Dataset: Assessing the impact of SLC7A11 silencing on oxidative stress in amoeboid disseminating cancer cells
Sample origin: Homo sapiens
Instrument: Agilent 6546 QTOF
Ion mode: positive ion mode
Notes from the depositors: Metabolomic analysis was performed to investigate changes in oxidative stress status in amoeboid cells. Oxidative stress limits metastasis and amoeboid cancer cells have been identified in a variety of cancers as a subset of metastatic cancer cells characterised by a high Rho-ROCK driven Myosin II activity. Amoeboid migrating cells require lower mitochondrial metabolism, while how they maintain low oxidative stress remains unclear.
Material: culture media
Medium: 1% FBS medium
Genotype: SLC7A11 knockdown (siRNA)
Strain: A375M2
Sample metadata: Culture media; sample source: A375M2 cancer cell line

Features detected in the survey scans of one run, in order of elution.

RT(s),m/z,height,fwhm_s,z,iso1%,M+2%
495,218.888,9.5e3,43,-,-,-
495,329.075,8.2e3,8,-,-,-
496,394.107,1.5e4,7,1,23,12
496,196.915,1.1e4,34,-,-,-
496,110.007,7.2e3,40,-,-,-
496,282.891,6.1e3,23,-,-,-
497,450.807,8.2e3,23,-,-,-
497,302.890,6.4e3,38,-,-,-
498,116.940,2.7e4,39,-,-,-
498,144.100,1.5e4,14,-,-,-
498,258.167,8.2e3,6,-,-,-
498,644.965,6.4e3,19,-,-,-
498,372.868,5.9e3,27,-,-,-
499,140.949,9.1e3,40,-,-,-
499,604.787,6.4e3,37,-,-,-
500,198.939,1.8e4,41,1,21,-
500,350.166,1.0e4,6,1,19,-
500,141.100,9.7e3,5,-,-,-
501,434.841,1.2e4,41,-,-,-
501,126.935,9.7e3,36,-,-,-
501,258.879,8.0e3,25,-,-,-
501,506.951,7.9e3,33,-,-,-
501,510.190,6.2e3,5,-,-,-
502,117.930,1.3e4,25,-,-,-
502,490.984,8.6e3,25,-,-,-
502,157.082,6.1e3,10,-,-,-
503,102.924,2.9e4,40,-,-,-
503,298.868,1.5e4,40,-,-,-
503,717.269,1.3e4,5,1,34,-
503,321.149,5.9e3,12,-,-,-
503,118.946,5.9e3,27,-,-,-
504,291.131,1.9e4,7,1,19,-
504,281.097,1.7e4,6,1,19,-
504,413.138,1.4e4,6,-,-,-
504,309.141,1.2e4,7,-,-,-
504,374.901,1.0e4,39,-,-,-
504,162.074,7.2e3,7,-,-,-
504,397.303,6.9e3,4,-,-,-
505,100.111,4.0e4,9,1,12,-
505,275.107,2.2e4,10,-,-,-
506,136.060,1.5e4,6,-,-,-
506,188.090,1.4e4,6,-,-,-
506,142.085,1.0e4,6,-,-,-
506,298.095,9.0e3,5,1,27,-
506,197.088,8.3e3,5,-,-,-
506,169.131,8.0e3,6,-,-,-
507,397.205,4.0e4,7,1,23,-
507,379.194,2.2e4,6,1,23,-
507,486.106,1.7e4,8,1,34,-
507,215.137,1.3e4,6,-,-,-
507,419.187,1.1e4,7,1,28,-
507,156.100,7.3e3,7,-,-,-
507,853.993,7.0e3,8,1,43,-
508,480.091,3.8e4,7,1,19,8
508,656.052,3.5e4,7,1,24,-
508,106.039,3.3e4,7,-,-,-
508,177.062,3.1e4,6,-,-,-
508,905.260,2.1e4,5,1,49,-
508,125.539,2.0e4,7,-,-,-
508,317.073,1.8e4,5,1,21,-
508,140.001,1.4e4,7,-,-,-
508,269.111,1.3e4,8,-,-,-
508,678.032,1.2e4,7,1,35,-
508,832.016,1.2e4,6,1,29,-
508,119.035,1.2e4,7,-,-,-
508,618.106,1.2e4,6,1,26,-
508,186.005,1.1e4,8,-,-,-
508,662.068,1.1e4,8,1,31,-
508,200.552,1.0e4,5,-,-,-
508,102.054,9.5e3,7,-,-,-
508,134.052,8.8e3,6,-,-,-
508,108.054,8.7e3,8,-,-,-
508,242.098,8.7e3,10,-,-,-
508,267.095,8.6e3,6,-,-,-
508,869.961,8.1e3,7,1,36,-
508,178.070,7.5e3,6,-,-,-
508,399.915,7.1e3,8,-,-,-
508,148.059,6.7e3,7,-,-,-
508,628.023,6.5e3,5,-,-,-
508,700.012,6.4e3,8,-,-,-
508,794.068,6.2e3,7,-,-,-
508,335.083,6.1e3,7,-,-,-
508,159.034,5.9e3,7,-,-,-
508,440.094,5.8e3,7,-,-,-
509,277.113,4.4e4,6,1,15,-
509,255.131,1.7e4,6,1,13,-
509,640.083,1.4e4,7,1,35,-
509,290.100,1.1e4,7,-,-,-
509,148.551,9.6e3,6,-,-,-
509,250.071,9.3e3,7,-,-,-
509,132.042,8.2e3,7,-,-,-
509,693.999,8.2e3,6,-,-,-
509,294.104,6.9e3,9,-,-,-
509,313.101,6.0e3,7,-,-,-
509,263.098,5.9e3,9,-,-,-
510,130.049,2.0e4,34,-,-,-
510,306.188,1.3e4,5,-,-,-
510,293.108,9.6e3,8,-,-,-
510,476.202,8.9e3,5,-,-,-
510,252.141,6.5e3,10,-,-,-
510,349.136,6.5e3,8,-,-,-
510,155.080,6.0e3,7,-,-,-
511,218.938,1.2e4,40,-,-,-
511,121.990,7.8e3,13,-,-,-
511,323.132,7.2e3,7,-,-,-
512,299.059,1.9e4,15,-,-,-
512,644.967,7.0e3,15,-,-,-
513,255.095,4.1e4,37,-,-,-
513,293.042,2.7e4,37,-,-,-
513,469.004,2.4e4,36,1,23,-
513,156.064,1.1e4,36,-,-,-
513,109.942,8.5e3,40,-,-,-
514,249.155,2.6e4,8,1,17,-
514,450.807,8.1e3,12,-,-,-
514,361.134,8.1e3,5,-,-,-
514,490.986,7.5e3,13,-,-,-
515,246.932,9.0e3,41,-,-,-
516,124.075,3.1e4,4,-,-,-
516,261.142,2.5e4,6,1,11,24
516,132.101,1.6e4,5,-,-,-
516,170.080,1.3e4,4,-,-,-
516,106.064,1.1e4,4,-,-,-
516,317.109,7.7e3,4,-,-,-
517,236.898,3.7e4,12,-,-,-
517,184.074,1.4e4,5,-,-,-
517,438.195,9.7e3,7,-,-,-
517,585.369,8.3e3,4,-,-,-
517,244.115,6.4e3,5,-,-,-
517,339.152,6.2e3,9,-,-,-
517,304.884,5.9e3,14,-,-,-
518,202.084,1.1e4,5,-,-,-
518,156.079,6.8e3,6,-,-,-
520,252.863,1.1e4,15,-,-,-
520,440.858,6.8e3,8,-,-,-
520,394.850,6.4e3,17,-,-,-
520,174.876,6.1e3,16,-,-,-
521,109.012,3.0e4,12,-,-,-
521,412.859,1.8e4,44,-,-,-
521,242.915,1.8e4,6,-,-,-
521,377.994,1.8e4,6,1,28,27
521,166.016,1.5e4,14,-,-,-
521,310.018,1.4e4,5,-,-,-
521,461.957,1.4e4,5,-,-,-
521,613.013,1.3e4,5,-,-,-
521,202.923,1.3e4,14,-,-,-
521,150.039,1.2e4,11,-,-,-
521,450.115,1.2e4,5,-,-,-
521,597.036,1.1e4,5,-,-,-
521,591.913,1.0e4,6,-,-,-
521,418.877,7.9e3,16,-,-,-
521,399.987,7.7e3,5,-,-,-
521,409.940,7.5e3,5,-,-,-
521,613.895,7.5e3,5,-,-,-
521,264.896,7.4e3,6,-,-,-
521,353.099,7.1e3,12,-,-,-
521,455.940,7.0e3,5,-,-,-
521,607.880,6.7e3,5,-,-,-
521,136.006,6.4e3,12,-,-,-
521,220.944,6.1e3,8,-,-,-
522,284.008,4.5e4,6,2,20,-
522,135.969,3.4e4,11,1,8,-
522,337.134,2.9e4,4,-,-,-
522,152.054,2.4e4,7,1,14,-
522,164.000,2.2e4,12,-,-,-
522,276.019,1.9e4,6,2,35,-
522,383.127,1.9e4,7,-,-,-
522,122.044,1.7e4,8,-,-,-
522,569.930,1.7e4,7,-,-,-
522,198.059,1.3e4,10,1,24,28
522,258.004,1.2e4,10,-,-,-
522,212.075,1.2e4,11,-,-,-
522,551.043,1.2e4,6,-,-,-
522,124.060,1.1e4,12,-,-,-
522,585.898,9.8e3,14,-,-,-
522,122.027,9.4e3,10,-,-,-
522,246.024,8.9e3,13,-,-,-
522,138.021,8.4e3,12,-,-,-
523,140.069,3.0e4,11,-,-,-
523,430.148,2.8e4,5,-,-,-
523,529.062,2.7e4,7,1,20,-
523,547.951,2.1e4,8,-,-,-
523,742.971,1.8e4,7,1,21,-
523,120.011,1.6e4,11,-,-,-
523,169.065,1.5e4,9,2,29,-
523,164.088,1.4e4,15,-,-,-
523,152.037,1.3e4,11,-,-,-
523,100.027,1.2e4,12,-,-,-
523,396.894,1.1e4,24,-,-,-
523,338.001,1.0e4,12,1,25,-
523,515.073,1.0e4,6,-,-,-
523,387.961,8.5e3,10,-,-,-
523,375.982,8.0e3,12,-,-,-
523,442.142,7.9e3,6,-,-,-
523,389.075,7.8e3,8,-,-,-
523,726.993,7.6e3,7,1,36,30
523,141.038,7.0e3,8,-,-,-
523,394.107,6.2e3,7,-,-,-
524,353.978,4.3e4,12,1,11,-
524,321.128,7.9e3,6,-,-,-
524,275.158,7.3e3,8,-,-,-
524,200.019,6.1e3,11,-,-,-
524,229.152,5.9e3,11,-,-,-
525,122.070,3.1e4,6,-,-,-
525,297.139,1.1e4,7,-,-,-
525,253.110,9.5e3,6,-,-,-
525,123.078,9.0e3,5,-,-,-
525,755.118,8.8e3,9,1,38,-
525,475.128,8.5e3,8,-,-,-
525,598.056,8.1e3,9,1,30,-
526,384.137,3.9e4,8,1,39,21
526,562.089,1.3e4,7,1,24,-
526,456.951,1.0e4,9,-,-,-
526,397.204,8.7e3,9,-,-,-
526,321.578,6.1e3,7,-,-,-
527,541.210,3.3e4,7,1,36,24
527,557.187,2.6e4,8,1,32,-
527,410.185,2.2e4,6,1,18,-
527,594.967,1.7e4,7,1,20,-
527,588.226,1.3e4,6,1,56,24
527,243.050,1.2e4,5,-,-,-
527,635.240,1.2e4,5,1,45,-
527,416.087,1.0e4,8,1,29,-
527,403.027,6.9e3,6,-,-,-
527,821.034,6.7e3,7,1,40,-
528,116.048,4.0e4,7,-,-,-
528,576.077,2.6e4,8,1,27,-
528,419.004,2.4e4,8,1,13,-
528,431.165,1.8e4,6,1,32,-
528,651.218,1.7e4,5,1,47,-
528,623.093,1.7e4,7,1,36,-
528,127.064,1.5e4,12,-,-,-
528,140.048,1.4e4,7,-,-,-
528,105.069,1.4e4,8,-,-,-
528,447.130,1.3e4,7,1,27,-
528,604.202,1.3e4,7,1,34,-
528,771.097,1.3e4,8,-,-,-
528,1031.267,1.1e4,6,1,66,-
528,105.044,1.1e4,7,-,-,-
528,147.070,1.1e4,7,-,-,-
528,607.115,9.5e3,6,1,45,-
528,160.084,9.4e3,8,-,-,-
528,295.126,9.2e3,7,-,-,-
528,440.983,8.7e3,10,-,-,-
528,114.033,7.3e3,13,-,-,-
528,114.045,7.3e3,8,-,-,-
528,101.038,6.9e3,7,-,-,-
528,799.054,6.8e3,8,-,-,-
529,141.056,3.5e4,6,-,-,-
529,103.053,2.8e4,8,1,11,-
529,261.142,2.8e4,6,1,14,-
529,374.913,1.0e4,11,-,-,-
529,614.022,9.1e3,9,-,-,-
529,102.045,8.4e3,9,-,-,-
529,385.314,8.2e3,6,-,-,-
529,156.011,8.2e3,7,-,-,-
529,122.035,7.9e3,6,-,-,-
529,104.048,6.7e3,7,-,-,-
529,244.115,6.4e3,7,-,-,-
530,283.123,9.2e3,8,-,-,-
530,958.394,6.9e3,5,2,128,-
530,462.967,6.4e3,9,-,-,-
531,443.319,1.1e4,4,-,-,-
531,235.116,1.1e4,6,-,-,-
531,620.076,8.8e3,6,-,-,-
531,220.106,7.6e3,6,-,-,-
531,281.121,6.5e3,7,-,-,-
532,234.109,1.3e4,5,-,-,-
532,419.226,1.3e4,5,-,-,-
532,319.133,1.1e4,11,-,-,-
532,450.131,8.2e3,7,-,-,-
532,208.106,6.0e3,7,-,-,-
532,444.118,5.8e3,6,-,-,-
533,302.147,1.3e4,4,-,-,-
533,422.174,1.3e4,9,1,40,-
533,614.113,6.4e3,9,-,-,-
534,438.150,4.4e4,8,1,22,-
534,316.209,1.5e4,5,-,-,-
534,324.129,1.1e4,4,-,-,-
534,352.145,8.1e3,10,-,-,-
535,209.127,1.9e4,5,-,-,-
535,680.275,1.6e4,7,1,39,-
535,438.194,1.0e4,9,1,28,-
535,277.114,6.1e3,6,-,-,-
536,141.064,4.5e4,7,-,-,-
536,721.145,4.0e4,7,1,28,10
536,545.184,3.8e4,6,1,36,-
536,311.106,2.2e4,8,1,26,18
536,1073.396,2.1e4,5,1,60,21
536,101.070,2.1e4,8,-,-,-
536,743.127,1.6e4,7,-,-,-
536,327.083,1.6e4,8,1,17,-
536,463.047,1.5e4,7,1,22,-
536,567.175,1.2e4,5,-,-,-
536,501.004,1.2e4,10,1,25,-
536,197.378,1.2e4,7,3,28,-
536,443.054,1.1e4,8,-,-,-
536,676.966,9.8e3,9,-,-,-
536,1079.413,8.9e3,5,1,57,-
536,152.069,8.9e3,8,-,-,-
536,463.059,7.7e3,9,-,-,-
536,100.075,7.4e3,11,-,-,-
536,539.176,7.3e3,7,-,-,-
536,182.103,7.2e3,7,-,-,-
536,670.948,7.1e3,10,-,-,-
536,727.154,6.9e3,5,-,-,-
536,125.070,6.8e3,7,-,-,-
536,393.244,6.7e3,5,-,-,-
536,1045.397,6.4e3,5,-,-,-
536,142.085,6.4e3,7,-,-,-
536,527.195,6.1e3,5,-,-,-
536,197.417,6.1e3,7,-,-,-
536,683.188,6.1e3,7,1,49,106
537,144.100,4.6e4,7,1,11,-
537,787.308,4.2e4,5,1,41,18
537,479.021,3.8e4,9,1,15,-
537,303.069,3.2e4,5,-,-,-
537,162.049,2.5e4,6,-,-,-
537,441.063,2.3e4,7,1,29,-
537,155.080,2.2e4,7,-,-,-
537,633.003,2.0e4,9,1,22,-
537,1057.419,1.9e4,5,1,68,43
537,169.095,1.9e4,7,-,-,-
537,113.070,1.7e4,6,-,-,-
537,197.362,1.6e4,7,-,-,-
537,110.059,1.6e4,9,-,-,-
537,771.331,1.4e4,5,1,51,32
537,654.984,1.4e4,9,1,21,-
537,979.235,1.3e4,5,1,29,-
537,485.037,1.3e4,7,-,-,-
537,115.085,1.2e4,7,-,-,-
537,267.063,1.2e4,9,-,-,-
537,225.121,1.2e4,7,-,-,-
537,197.396,1.2e4,7,-,-,-
537,737.112,1.1e4,7,1,37,-
537,825.264,1.1e4,5,1,44,44
537,803.274,1.0e4,5,1,34,-
537,108.079,1.0e4,7,-,-,-
537,507.021,9.6e3,8,-,-,-
537,913.074,9.1e3,7,1,44,-
537,128.069,9.1e3,8,-,-,-
537,765.109,8.9e3,7,-,-,-
537,127.121,8.9e3,7,-,-,-
537,1007.229,8.9e3,6,1,39,-
537,1029.215,7.4e3,5,1,49,-
537,698.946,7.3e3,8,-,-,-
537,197.430,7.1e3,7,3,60,-
537,561.156,7.0e3,5,-,-,-
537,152.996,6.8e3,8,-,-,-
537,201.121,6.6e3,8,-,-,-
537,1067.377,6.4e3,5,1,60,-
537,771.127,6.2e3,5,-,-,-
537,170.079,6.2e3,8,-,-,-
537,1001.216,6.0e3,7,1,54,-
538,179.116,2.2e4,7,-,-,-
538,494.988,1.4e4,9,1,24,-
538,411.035,7.4e3,8,-,-,-
539,457.200,8.3e3,4,-,-,-
539,308.192,6.6e3,7,-,-,-
539,465.035,6.1e3,9,-,-,-
540,171.111,9.7e3,6,-,-,-
540,361.134,9.2e3,6,-,-,-
540,215.083,7.4e3,8,-,-,-
540,435.218,6.9e3,3,-,-,-
540,349.065,6.5e3,10,-,-,-
540,409.201,6.4e3,7,-,-,-
541,116.940,2.1e4,8,-,-,-
541,119.015,1.0e4,8,-,-,-
541,258.879,7.8e3,12,-,-,-
541,339.152,6.2e3,5,-,-,-
541,252.863,6.1e3,10,-,-,-
542,236.898,3.3e4,8,-,-,-
542,176.969,2.9e4,7,-,-,-
542,102.924,2.0e4,8,-,-,-
542,428.825,1.7e4,8,-,-,-
542,198.939,1.4e4,10,-,-,-
542,180.928,1.2e4,7,-,-,-
542,199.052,1.2e4,7,-,-,-
542,117.930,1.0e4,6,-,-,-
542,239.965,7.3e3,7,-,-,-
542,365.153,7.1e3,7,-,-,-
542,218.937,7.0e3,8,-,-,-
542,327.198,6.5e3,5,-,-,-
543,158.959,4.5e4,9,-,-,-
543,223.140,1.2e4,7,-,-,-
543,245.056,1.1e4,7,-,-,-
543,298.867,1.1e4,7,-,-,-
543,246.932,7.3e3,7,-,-,-
543,140.949,6.2e3,9,-,-,-
543,190.106,6.0e3,5,-,-,-
543,109.942,5.9e3,7,-,-,-
544,120.079,2.3e4,19,-,-,-
544,164.984,1.9e4,5,-,-,-
545,218.887,7.7e3,14,-,-,-
545,323.120,7.1e3,4,-,-,-
546,134.095,1.3e4,5,-,-,-
546,323.106,9.5e3,8,-,-,-
546,295.093,9.1e3,6,-,-,-
546,279.116,7.1e3,12,-,-,-
547,339.083,3.4e4,9,1,11,-
547,395.920,2.8e4,8,1,12,-
